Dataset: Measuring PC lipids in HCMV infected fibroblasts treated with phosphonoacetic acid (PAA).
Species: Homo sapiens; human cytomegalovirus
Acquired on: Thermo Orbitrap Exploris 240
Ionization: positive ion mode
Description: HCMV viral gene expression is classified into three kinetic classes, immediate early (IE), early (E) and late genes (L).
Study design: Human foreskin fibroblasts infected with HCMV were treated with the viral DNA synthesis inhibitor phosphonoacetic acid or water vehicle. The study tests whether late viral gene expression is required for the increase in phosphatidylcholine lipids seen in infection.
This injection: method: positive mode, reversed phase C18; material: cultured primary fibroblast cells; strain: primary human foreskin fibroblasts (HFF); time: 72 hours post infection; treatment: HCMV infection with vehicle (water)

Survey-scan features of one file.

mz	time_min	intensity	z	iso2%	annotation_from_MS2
548.540	7.90	3.2e6	1	-	C36H70NO2+
566.551	7.90	3.0e6	1	-	Cer 36:1;O2, C36H71NO3 [M+H]+
792.551	7.90	2.9e6	-	-
946.719	7.90	1.7e6	1	24
1339.883	7.90	1.2e6	1	43
1498.118	7.90	1.1e6	1	47
968.700	7.90	1.1e6	1	-
667.671	7.90	9.0e5	-	-
746.570	7.91	7.8e7	1	11
785.653	7.91	1.1e7	1	13	C45H90N2O6P+
768.552	7.91	8.2e6	1	-
1492.129	7.91	2.9e6	1	49
847.690	7.91	2.1e6	-	-
1514.111	7.91	2.0e6	1	-
1538.114	7.91	1.3e6	1	-
862.632	7.91	1.2e6	1	25
833.675	7.91	1.1e6	1	-
605.550	7.91	9.9e5	-	-
746.605	7.93	6.9e7	1	12
770.605	7.93	9.0e6	1	-
763.604	7.93	3.9e6	1	-
808.666	7.93	2.9e6	1	17
784.525	7.93	1.4e6	1	-
972.734	7.94	5.3e6	1	22	C54H101NO13 [M+H]+
778.574	7.94	4.8e6	1	-	C45H81NO7P+
994.716	7.94	3.4e6	1	27
716.559	7.94	1.3e6	1	-	C40H79NO7P+
830.647	7.94	1.2e6	1	-
796.585	7.96	8.1e6	1	-
480.395	7.96	1.1e6	-	-
818.566	7.96	9.7e5	1	-
821.624	7.98	9.9e5	-	-
833.651	7.99	2.2e6	1	15	C47H91N2NaO6P+
788.616	8.02	2.2e8	1	13	C44H86NO8P [M+H]+
811.668	8.02	2.0e7	1	14	SM 42:3;O2, C47H91N2O6P [M+H]+
772.621	8.02	1.5e7	1	14	PC O-36:2, C44H86NO7P [M+H]+
810.599	8.02	1.3e7	1	-	C44H86NNaO8P+
796.621	8.02	8.2e6	1	-
772.585	8.02	7.7e6	1	-	C43H83NO8P+
838.632	8.02	6.4e6	1	-
820.621	8.02	1.8e6	-	-	PC O-40:6, C48H86NO7P [M+H]+
734.605	8.02	1.1e6	-	-
826.573	8.04	2.0e6	1	26
1576.226	8.04	9.3e5	1	48
754.575	8.07	1.0e7	1	-
946.573	8.07	2.1e6	1	-
776.557	8.07	2.0e6	1	-
584.525	8.07	1.5e6	1	-	DG 32:1, C35H66O5 [M+NH4]+
684.203	8.10	1.3e6	1	50
826.631	8.10	1.1e6	1	-
814.632	8.12	2.6e7	1	16	C46H88NO8P [M+H]+
1136.802	8.12	7.0e6	1	27
1158.784	8.12	6.7e6	1	26
799.668	8.12	4.9e6	1	16	C46H92N2O6P+
822.636	8.12	1.3e6	1	-	PC O-40:5, C48H88NO7P [M+H]+
1174.758	8.12	8.5e5	1	-
1162.820	8.17	9.9e5	1	-
764.574	8.18	1.9e8	1	15
750.558	8.18	1.4e8	1	15
663.453	8.18	9.5e7	1	12
722.527	8.18	3.7e7	1	12
736.543	8.18	2.9e7	1	12
680.480	8.18	2.9e7	1	13
730.574	8.18	9.4e6	1	13	C41H81NO7P+
1342.927	8.18	7.1e6	1	42
778.590	8.18	4.6e6	1	107
707.491	8.18	4.2e6	1	-
685.435	8.18	3.6e6	1	-
778.554	8.18	3.5e6	1	20
1413.005	8.18	3.4e6	1	62
850.610	8.18	2.3e6	1	-
593.597	8.18	2.0e6	-	-
1070.757	8.18	1.8e6	1	27
864.623	8.18	1.7e6	1	-
1427.020	8.18	1.7e6	1	-
1384.974	8.18	1.5e6	1	-
701.409	8.18	1.4e6	1	-
594.602	8.18	1.3e6	-	-
1398.990	8.18	1.2e6	1	62
878.642	8.18	9.4e5	1	-
784.666	8.20	6.8e6	1	15	HexCer 40:1;O2, C46H89NO8 [M+H]+
806.648	8.20	4.1e6	1	-
694.719	8.20	1.4e6	1	-
1228.012	8.20	1.2e6	1	-
760.620	8.20	1.1e6	1	-
802.572	8.20	1.0e6	1	-	C45H82NNaO7P+
610.540	8.20	9.7e5	1	-
680.703	8.20	9.3e5	1	-
885.785	8.20	9.0e5	1	-
843.739	8.20	8.9e5	-	-
565.566	8.21	2.3e7	1	8	C36H73N2O2+
666.687	8.21	2.0e7	1	10
652.671	8.21	1.3e7	1	14
624.640	8.21	4.8e6	1	14
638.656	8.21	4.1e6	1	9
810.682	8.25	1.9e7	1	13
832.664	8.25	1.3e7	1	15
798.600	8.25	4.7e6	1	-
869.755	8.25	3.0e6	1	20
911.802	8.25	2.9e6	1	21
